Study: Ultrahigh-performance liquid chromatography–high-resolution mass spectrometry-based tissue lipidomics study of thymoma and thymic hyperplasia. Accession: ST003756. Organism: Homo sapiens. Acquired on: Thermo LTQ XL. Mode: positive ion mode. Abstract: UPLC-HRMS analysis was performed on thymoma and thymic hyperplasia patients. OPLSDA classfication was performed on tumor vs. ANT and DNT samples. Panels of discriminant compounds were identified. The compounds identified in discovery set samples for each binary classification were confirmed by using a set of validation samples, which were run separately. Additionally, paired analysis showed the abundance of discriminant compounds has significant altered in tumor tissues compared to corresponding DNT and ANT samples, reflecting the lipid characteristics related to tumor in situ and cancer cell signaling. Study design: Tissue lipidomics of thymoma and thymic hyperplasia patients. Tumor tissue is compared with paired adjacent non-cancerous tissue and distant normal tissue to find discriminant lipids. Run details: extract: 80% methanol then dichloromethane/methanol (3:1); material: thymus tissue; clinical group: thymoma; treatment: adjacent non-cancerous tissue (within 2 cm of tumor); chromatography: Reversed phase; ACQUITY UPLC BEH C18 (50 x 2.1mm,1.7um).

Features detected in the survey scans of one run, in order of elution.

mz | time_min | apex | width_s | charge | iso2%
690.600 | 12.15 | 6.6e3 | 18 | 1 | -
196.810 | 12.17 | 5.8e3 | 19 | - | -
995.754 | 12.17 | 4.3e3 | 24 | 1 | -
814.630 | 12.19 | 4.2e4 | 21 | 1 | 12
993.738 | 12.19 | 2.8e3 | 30 | - | -
144.101 | 12.20 | 1.8e4 | 134 | - | -
594.579 | 12.20 | 9.0e3 | 17 | 1 | -
598.574 | 12.22 | 6.2e3 | 71 | - | -
1020.767 | 12.24 | 9.2e3 | 21 | 1 | -
992.735 | 12.24 | 3.9e3 | 19 | - | -
765.640 | 12.24 | 3.5e3 | 34 | - | -
151.061 | 12.26 | 4.6e3 | 49 | - | -
265.007 | 12.30 | 7.3e3 | 117 | - | -
117.146 | 12.30 | 3.0e3 | 46 | - | -
144.065 | 12.34 | 2.9e3 | 15 | - | -
646.611 | 12.35 | 1.4e4 | 22 | 1 | 12
764.637 | 12.35 | 8.2e3 | 39 | - | -
239.149 | 12.37 | 3.3e3 | 16 | - | -
158.117 | 12.45 | 4.0e3 | 71 | - | -
173.201 | 12.45 | 3.9e3 | 13 | - | -
116.143 | 12.47 | 4.4e4 | 76 | - | -
790.652 | 12.47 | 1.1e4 | 26 | - | -
621.598 | 12.47 | 5.6e3 | 19 | - | -
146.173 | 12.47 | 4.1e3 | 28 | - | -
652.585 | 12.47 | 2.8e3 | 17 | - | -
139.122 | 12.51 | 1.2e4 | 127 | - | -
620.595 | 12.53 | 1.5e4 | 17 | - | -
720.551 | 12.53 | 3.6e3 | 18 | 1 | -
171.149 | 12.54 | 4.6e4 | 530 | - | -
141.113 | 12.56 | 1.7e4 | 119 | - | -
791.655 | 12.56 | 6.5e3 | 25 | - | -
763.622 | 12.56 | 3.1e3 | 42 | - | -
196.812 | 12.58 | 5.7e3 | 27 | - | -
198.693 | 12.58 | 3.7e3 | 7 | - | -
124.039 | 12.58 | 3.3e3 | 43 | - | -
610.622 | 12.62 | 9.2e3 | 17 | 1 | -
565.564 | 12.62 | 3.3e3 | 20 | - | -
776.613 | 12.64 | 4.6e3 | 24 | 1 | -
130.158 | 12.68 | 2.8e4 | 308 | 1 | -
772.582 | 12.68 | 3.7e3 | 25 | - | -
273.493 | 12.68 | 3.6e3 | 9 | - | -
768.547 | 12.68 | 3.3e3 | 15 | - | -
196.808 | 12.70 | 5.3e3 | 6 | - | -
198.694 | 12.73 | 3.4e3 | 25 | - | -
128.070 | 12.75 | 5.0e3 | 31 | - | -
643.632 | 12.75 | 3.9e3 | 55 | - | -
171.185 | 12.75 | 3.0e3 | 26 | - | -
487.038 | 12.75 | 3.0e3 | 76 | - | -
143.081 | 12.77 | 3.8e3 | 19 | - | -
138.091 | 12.79 | 2.9e3 | 38 | - | -
756.631 | 12.87 | 3.1e3 | 20 | 1 | -
119.089 | 12.88 | 4.6e3 | 19 | - | -
114.091 | 12.94 | 9.0e3 | 120 | - | -
109.075 | 12.94 | 6.5e3 | 141 | - | -
581.595 | 12.94 | 3.1e3 | 24 | 1 | -
195.122 | 12.98 | 1.9e4 | 153 | - | -
504.511 | 13.00 | 2.8e3 | 26 | 1 | -
125.070 | 13.04 | 4.6e3 | 56 | - | -
761.650 | 13.07 | 1.3e4 | 22 | 1 | 12
102.126 | 13.07 | 6.8e3 | 19 | - | -
198.698 | 13.07 | 3.2e3 | 18 | - | -
716.616 | 13.09 | 4.1e3 | 18 | - | -
198.695 | 13.13 | 2.9e3 | 30 | - | -
966.793 | 13.15 | 1.3e4 | 24 | 1 | 16
196.154 | 13.15 | 5.8e3 | 116 | - | -
938.762 | 13.15 | 4.7e3 | 44 | 1 | 27
988.778 | 13.17 | 5.5e3 | 27 | - | -
778.652 | 13.17 | 3.2e3 | 28 | 1 | -
1058.751 | 13.17 | 3.2e3 | 11 | 2 | -
804.668 | 13.19 | 5.5e3 | 39 | - | -
800.669 | 13.21 | 7.9e3 | 23 | - | -
218.211 | 13.21 | 3.0e3 | 197 | - | -
196.811 | 13.26 | 5.3e3 | 14 | - | -
813.681 | 13.26 | 5.2e3 | 23 | 1 | -
831.692 | 13.26 | 4.6e3 | 21 | 1 | -
668.652 | 13.26 | 4.6e3 | 19 | 1 | -
762.225 | 13.26 | 2.8e3 | 11 | - | -
143.154 | 13.34 | 1.1e4 | 82 | - | -
786.249 | 13.38 | 1.0e4 | 20 | 1 | 43
732.611 | 13.38 | 3.6e3 | 20 | 1 | -
117.138 | 13.41 | 4.0e4 | 316 | - | -
111.091 | 13.41 | 3.8e4 | 182 | - | -
766.652 | 13.41 | 4.2e3 | 34 | - | -
198.699 | 13.41 | 3.7e3 | 14 | - | -
318.942 | 13.41 | 3.0e3 | 42 | - | -
773.651 | 13.43 | 4.4e4 | 20 | 1 | 8
196.813 | 13.43 | 5.6e3 | 10 | - | -
150.112 | 13.45 | 7.1e3 | 110 | - | -
218.139 | 13.51 | 3.2e3 | 14 | - | -
102.129 | 13.53 | 4.1e3 | 10 | - | -
805.673 | 13.57 | 4.0e3 | 33 | 1 | -
724.606 | 13.60 | 1.1e4 | 50 | - | -
907.257 | 13.60 | 3.1e3 | 44 | - | -
802.628 | 13.62 | 3.5e3 | 23 | - | -
198.694 | 13.62 | 3.0e3 | 25 | - | -
120.044 | 13.62 | 2.9e3 | 25 | - | -
196.818 | 13.64 | 5.3e3 | 6 | - | -
725.609 | 13.66 | 4.7e3 | 55 | 1 | -
196.813 | 13.70 | 5.2e3 | 6 | - | -
1036.740 | 13.70 | 4.0e3 | 21 | 2 | -
